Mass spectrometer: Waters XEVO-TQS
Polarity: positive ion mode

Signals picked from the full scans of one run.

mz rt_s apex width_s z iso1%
100.633 85 2.8e6 53 - -
127.196 85 2.7e6 47 - -
194.277 85 2.5e6 37 - -
223.849 87 6.8e6 53 - -
224.233 87 5.9e6 77 - -
112.859 87 5.5e6 49 - -
128.925 87 4.3e6 49 - -
100.761 87 3.8e6 63 - -
127.068 87 3.6e6 22 - -
133.917 87 3.6e6 41 - -
194.213 87 3.0e6 35 - -
134.237 87 3.0e6 31 - -
96.857 87 2.9e6 8 - -
100.569 87 2.7e6 41 - -
127.260 87 2.7e6 31 - -
130.717 89 1.6e7 18 - -
130.653 89 1.4e7 18 - -
131.101 89 1.4e7 27 - -
130.589 89 1.3e7 18 - -
131.293 89 1.0e7 35 - -
111.130 89 9.8e6 14 - -
238.827 89 9.3e6 12 - -
238.891 89 8.5e6 14 - -
130.461 89 7.5e6 22 - -
238.571 89 6.6e6 10 - -
111.322 89 6.4e6 47 - -
238.955 89 6.4e6 14 - -
87.191 89 4.5e6 92 - -
133.597 89 4.2e6 14 - -
100.953 89 3.9e6 110 - -
133.725 89 3.6e6 55 - -
101.081 89 3.5e6 53 - -
87.319 89 3.3e6 16 - -
133.981 89 3.2e6 82 - -
127.004 89 3.1e6 20 - -
128.477 89 3.0e6 8 - -
111.834 89 2.8e6 12 - -
130.781 91 1.8e7 20 - -
130.973 91 1.8e7 18 - -
130.909 91 1.7e7 18 - -
130.845 91 1.6e7 18 - -
131.037 91 1.4e7 22 - -
130.525 91 1.1e7 18 - -
239.083 91 9.7e6 14 - -
239.147 91 9.7e6 14 - -
239.019 91 7.4e6 14 - -
238.763 91 7.3e6 18 - -
238.699 91 7.2e6 12 - -
239.211 91 7.0e6 12 - -
125.788 91 6.4e6 55 - -
125.660 91 6.2e6 12 - -
239.275 91 6.1e6 16 - -
238.635 91 6.0e6 18 - -
86.871 91 5.9e6 24 - -
129.949 91 5.9e6 47 - -
239.339 91 5.7e6 20 - -
85.143 91 5.4e6 75 - -
131.421 91 5.2e6 18 - -
125.852 91 5.0e6 51 - -
125.724 91 4.7e6 63 - -
84.567 91 4.7e6 37 - -
86.807 91 4.6e6 16 - -
128.349 91 4.3e6 18 - -
126.236 91 4.2e6 14 - -
130.141 91 4.1e6 16 - -
149.983 91 4.1e6 204 - -
84.695 91 3.8e6 18 - -
238.507 91 3.7e6 14 - -
133.661 91 3.7e6 39 - -
133.789 91 3.5e6 51 - -
127.132 91 3.2e6 20 - -
130.397 91 3.2e6 12 - -
126.940 91 3.1e6 33 - -
130.269 91 2.9e6 37 - -
179.171 91 2.9e6 39 - -
199.142 91 2.6e6 49 - -
178.787 91 2.2e6 18 - -
131.165 93 1.5e7 24 - -
131.229 93 1.2e7 24 - -
224.105 93 6.4e6 53 - -
113.883 93 5.4e6 43 - -
134.109 93 5.0e6 45 - -
114.139 93 4.5e6 88 - -
150.047 93 4.1e6 82 - -
150.239 93 3.9e6 110 - -
112.987 93 3.8e6 55 - -
134.045 93 3.4e6 33 - -
132.765 93 2.9e6 18 - -
133.021 93 2.7e6 20 - -
98.009 93 2.7e6 27 - -
226.985 95 6.3e7 8 - -
226.857 95 6.1e7 8 - -
227.049 95 6.0e7 10 - -
227.113 95 6.0e7 8 - -
226.793 95 6.0e7 8 - -
226.921 95 5.7e7 8 - -
227.241 95 5.7e7 10 - -
227.177 95 5.4e7 10 - -
226.729 95 5.2e7 8 - -
227.305 95 4.9e7 8 - -
226.665 95 4.5e7 10 - -
227.369 95 3.9e7 8 - -
226.601 95 3.8e7 10 - -
226.537 95 2.7e7 10 - -
227.433 95 2.6e7 8 - -
227.497 95 1.6e7 10 - -
227.561 95 1.3e7 10 - -
228.010 95 1.2e7 8 - -
226.473 95 1.2e7 12 - -
227.946 95 1.1e7 8 - -
228.202 95 1.0e7 10 - -
227.882 95 9.8e6 10 - -
228.138 95 9.8e6 12 - -
227.625 95 9.4e6 16 - -
228.266 95 8.8e6 8 - -
228.074 95 7.8e6 14 - -
228.330 95 7.7e6 10 - -
227.689 95 7.7e6 12 - -
227.818 95 7.5e6 10 - -
227.753 95 6.2e6 14 - -
113.947 95 6.0e6 24 - -
131.357 95 5.4e6 24 - -
114.075 95 5.3e6 51 - -
84.759 95 4.6e6 69 - -
113.755 95 4.5e6 110 - -
142.686 95 3.7e6 18 - -
100.889 95 3.6e6 80 - -
113.563 95 3.5e6 45 - -
114.331 95 3.3e6 31 - -
142.878 95 2.9e6 16 - -
194.341 95 2.6e6 31 - -
128.157 97 5.7e6 31 - -
114.011 97 5.6e6 57 - -
113.691 97 4.3e6 59 - -
127.709 97 4.2e6 20 - -
113.819 97 4.1e6 131 - -
125.980 97 3.7e6 41 - -
112.667 97 3.3e6 41 - -
141.918 99 3.1e6 16 - -
157.792 99 3.0e6 49 - -
155.040 99 2.6e6 16 - -
196.197 99 2.2e6 18 - -
97.817 99 2.1e6 33 - -
283.121 101 1.2e7 6 - -
282.737 101 1.1e7 8 - -
282.929 101 1.1e7 6 - -
282.801 101 1.0e7 8 - -
283.185 101 8.1e6 8 - -
194.917 101 7.1e6 14 - -
114.267 101 5.4e6 47 - -
100.825 101 4.6e6 114 - -
195.301 101 4.0e6 31 - -
181.668 101 3.9e6 65 - -
113.307 101 3.9e6 31 - -
126.748 101 3.1e6 31 - -
129.565 101 2.9e6 77 - -
157.984 101 2.7e6 24 - -
176.547 101 2.2e6 12 - -
195.109 103 8.6e6 16 - -
194.981 103 7.9e6 14 - -
194.853 103 7.4e6 18 - -
195.045 103 7.3e6 12 - -
194.789 103 6.7e6 14 - -
195.173 103 6.5e6 14 - -
194.533 103 6.4e6 14 - -
195.237 103 6.2e6 14 - -
194.725 103 6.1e6 16 - -
194.597 103 6.1e6 12 - -
86.871 103 5.6e6 16 - -
113.243 103 4.7e6 49 - -
149.599 103 3.9e6 51 - -
86.551 103 3.7e6 57 - -
117.211 103 3.5e6 27 - -
195.365 103 3.4e6 14 - -
194.405 103 3.0e6 12 - -
157.856 103 2.4e6 27 - -
111.194 105 9.7e6 24 - -
111.066 105 8.6e6 43 - -
110.746 105 8.2e6 39 - -
110.810 105 8.1e6 47 - -
194.661 105 6.8e6 16 - -
87.063 105 6.1e6 49 - -
86.935 105 5.9e6 22 - -
86.999 105 5.7e6 22 - -
149.663 105 5.6e6 18 - -
127.773 105 5.6e6 51 - -
86.615 105 5.0e6 20 - -
87.127 105 4.9e6 57 - -
194.469 105 4.8e6 16 - -
87.255 105 4.5e6 84 - -
100.697 105 3.1e6 43 - -
128.605 105 2.5e6 29 - -
132.829 105 2.5e6 33 - -
116.891 105 2.4e6 18 - -
85.783 105 2.3e6 24 - -
132.637 105 2.1e6 22 - -
130.973 107 1.7e7 20 - -
128.093 107 8.7e6 31 - -
110.938 107 7.8e6 45 - -
128.221 107 7.4e6 37 - -
128.029 107 7.2e6 51 - -
223.721 107 6.9e6 53 - -
127.901 107 6.4e6 51 - -
127.837 107 6.0e6 53 - -
86.743 107 6.0e6 33 - -
128.285 107 5.9e6 45 - -
113.051 107 5.5e6 47 - -
111.898 107 4.8e6 86 - -
149.727 107 4.7e6 108 - -
112.091 107 4.4e6 45 - -
111.706 107 4.2e6 37 - -
87.319 107 3.6e6 35 - -
145.375 107 3.3e6 65 - -
178.723 107 3.1e6 33 - -
154.016 107 3.1e6 16 - -
153.952 107 2.4e6 24 - -
88.343 107 2.1e6 27 - -
327.094 109 1.8e7 12 - -
326.966 109 1.7e7 10 - -
326.710 109 1.5e7 6 - -
130.845 109 1.4e7 20 - -
327.414 109 1.1e7 16 - -
111.258 109 8.1e6 29 - -
327.542 109 6.7e6 10 - -
112.027 109 6.1e6 31 - -
112.155 109 5.5e6 35 - -
111.962 109 5.0e6 75 - -
327.990 109 4.7e6 24 - -
113.115 109 4.6e6 73 - -
327.926 109 4.6e6 29 - -
112.219 109 4.4e6 29 - -
128.989 109 4.0e6 59 - -
327.670 109 3.8e6 14 - -
101.209 109 3.0e6 92 - -
251.757 109 2.3e6 27 - -
85.015 111 4.4e6 71 - -
199.078 111 3.1e6 67 - -
69.141 111 2.3e6 27 - -
111.834 113 5.9e6 27 - -
84.823 113 4.1e6 63 - -
117.147 113 3.2e6 27 - -
152.800 113 2.5e6 27 - -
133.853 113 2.4e6 18 - -
154.976 113 2.3e6 20 - -
149.535 115 3.7e6 184 - -
133.789 115 3.2e6 27 - -
178.467 115 2.8e6 12 - -
168.930 115 2.6e6 18 - -
223.465 115 2.3e6 12 - -
84.887 117 3.4e6 65 - -
169.762 117 2.3e6 20 - -
130.909 119 2.2e7 20 - -
131.037 119 1.8e7 18 - -
131.101 119 1.7e7 20 - -
111.578 119 5.2e6 31 - -
192.101 119 5.2e6 14 - -
111.770 119 4.9e6 43 - -
112.923 119 4.0e6 59 - -
191.717 119 3.3e6 18 - -
171.938 119 2.8e6 24 - -
126.940 121 3.5e6 12 - -
198.694 121 3.2e6 43 - -
179.171 121 3.0e6 29 - -
87.511 121 2.7e6 12 - -
178.851 121 2.7e6 37 - -
113.563 121 2.5e6 12 - -
144.287 121 1.9e6 14 - -
125.980 123 5.3e6 10 - -
125.916 123 4.7e6 61 - -
126.236 123 4.5e6 22 - -
178.915 123 3.9e6 29 - -
172.130 123 3.8e6 16 - -
172.194 123 3.4e6 27 - -
171.746 123 2.6e6 14 - -
127.965 125 6.4e6 55 - -
126.108 125 5.5e6 55 - -
126.044 125 5.0e6 51 - -
126.172 125 4.9e6 22 - -
112.283 125 3.3e6 49 - -
111.642 125 3.1e6 45 - -
126.300 125 3.0e6 12 - -
127.132 125 2.8e6 14 - -
128.669 125 2.6e6 18 - -
172.066 125 2.5e6 29 - -
194.533 125 2.3e6 14 - -
222.953 125 2.2e6 12 - -
110.618 127 7.5e6 71 - -
110.554 127 5.9e6 75 - -
194.277 127 3.4e6 37 - -
198.886 127 3.1e6 167 - -
293.298 127 3.0e6 10 - -
128.925 127 2.8e6 18 - -
282.929 127 2.7e6 43 - -
131.421 127 2.7e6 18 - -
149.599 127 2.6e6 27 - -
220.905 129 3.2e6 14 - -
292.466 129 2.8e6 27 - -
238.955 129 2.8e6 12 - -
181.475 129 2.6e6 14 - -
171.810 129 2.5e6 24 - -
148.767 132 6.7e6 12 - -
148.831 132 6.4e6 10 - -
223.209 132 2.3e6 22 - -
68.565 132 2.2e6 31 - -
155.104 132 2.0e6 16 - -
148.895 134 9.5e6 8 - -
149.023 134 7.2e6 12 - -
148.639 134 7.0e6 12 - -
148.959 134 6.8e6 20 - -
148.575 134 6.7e6 10 - -
149.151 134 6.5e6 12 - -
148.511 134 6.3e6 10 - -
149.087 134 6.2e6 10 - -
148.703 134 5.8e6 16 - -
148.447 134 5.7e6 6 - -
149.215 134 5.6e6 18 - -
181.411 134 3.0e6 12 - -
155.040 134 2.8e6 14 - -
216.872 136 4.3e6 16 - -
157.792 136 2.1e6 22 - -
113.179 138 4.9e6 82 - -
193.829 138 4.9e6 57 - -
217.128 138 4.7e6 24 - -
217.064 138 4.5e6 39 - -
216.680 138 4.2e6 53 - -
172.898 138 4.0e6 12 - -
128.285 138 3.5e6 20 - -
193.637 138 3.4e6 33 - -
172.834 138 3.3e6 14 - -
113.627 138 3.2e6 27 - -
171.682 138 2.8e6 29 - -
150.495 138 2.4e6 14 - -
280.944 138 2.3e6 24 - -
217.192 140 4.8e6 29 - -
217.256 140 4.4e6 16 - -
235.562 140 4.1e6 51 - -
216.808 140 4.1e6 41 - -
193.701 140 4.0e6 80 - -
193.573 140 3.7e6 59 - -
235.691 140 3.7e6 53 - -
68.821 140 3.5e6 98 - -
233.834 140 3.4e6 29 - -
144.287 140 3.3e6 126 - -
282.673 140 2.1e6 20 - -
216.552 140 1.9e6 14 - -
453.127 142 7.5e7 12 - -
452.871 142 7.3e7 12 - -
453.191 142 7.3e7 10 - -
452.935 142 7.3e7 12 - -
453.063 142 7.2e7 12 - -
453.255 142 6.7e7 12 - -
452.807 142 6.7e7 10 - -
452.999 142 6.7e7 10 - -
452.743 142 6.7e7 12 - -
452.679 142 5.9e7 12 - -
453.319 142 5.9e7 12 - -
453.383 142 5.6e7 12 - -
452.615 142 5.6e7 12 - -
453.447 142 4.5e7 12 - -
453.511 142 3.9e7 12 - -
452.551 142 3.4e7 12 - -
453.639 142 3.2e7 14 - -
453.575 142 3.1e7 12 - -
454.023 142 2.4e7 12 - -
130.013 142 4.5e6 27 - -
129.821 142 4.3e6 29 - -
109.082 142 4.3e6 14 - -
195.173 142 3.7e6 86 - -
194.597 142 3.7e6 33 - -
173.154 142 3.2e6 12 - -
235.306 142 2.8e6 14 - -
233.898 142 2.7e6 45 - -
177.443 142 2.6e6 65 - -
233.578 142 2.2e6 18 - -
100.697 142 2.1e6 16 - -
130.077 144 5.0e6 33 - -
129.949 144 4.9e6 16 - -
112.091 144 4.9e6 33 - -
216.744 144 4.8e6 27 - -
130.141 144 4.5e6 31 - -
130.269 144 4.3e6 10 - -
129.885 144 4.2e6 10 - -
129.629 144 4.2e6 10 - -
198.758 144 3.9e6 24 - -
217.000 144 3.6e6 24 - -
129.693 144 3.6e6 22 - -
194.853 144 3.4e6 165 - -
235.498 144 3.4e6 73 - -
130.205 144 3.4e6 35 - -
222.889 144 2.8e6 31 - -
129.181 144 2.7e6 71 - -
226.153 146 9.3e6 6 - -
216.936 146 4.1e6 27 - -
130.333 146 4.0e6 12 - -
113.691 146 3.6e6 41 - -
199.270 146 3.5e6 29 - -
129.117 146 3.4e6 31 - -
233.770 146 3.3e6 55 - -
129.757 146 3.2e6 80 - -
295.154 146 3.0e6 16 - -
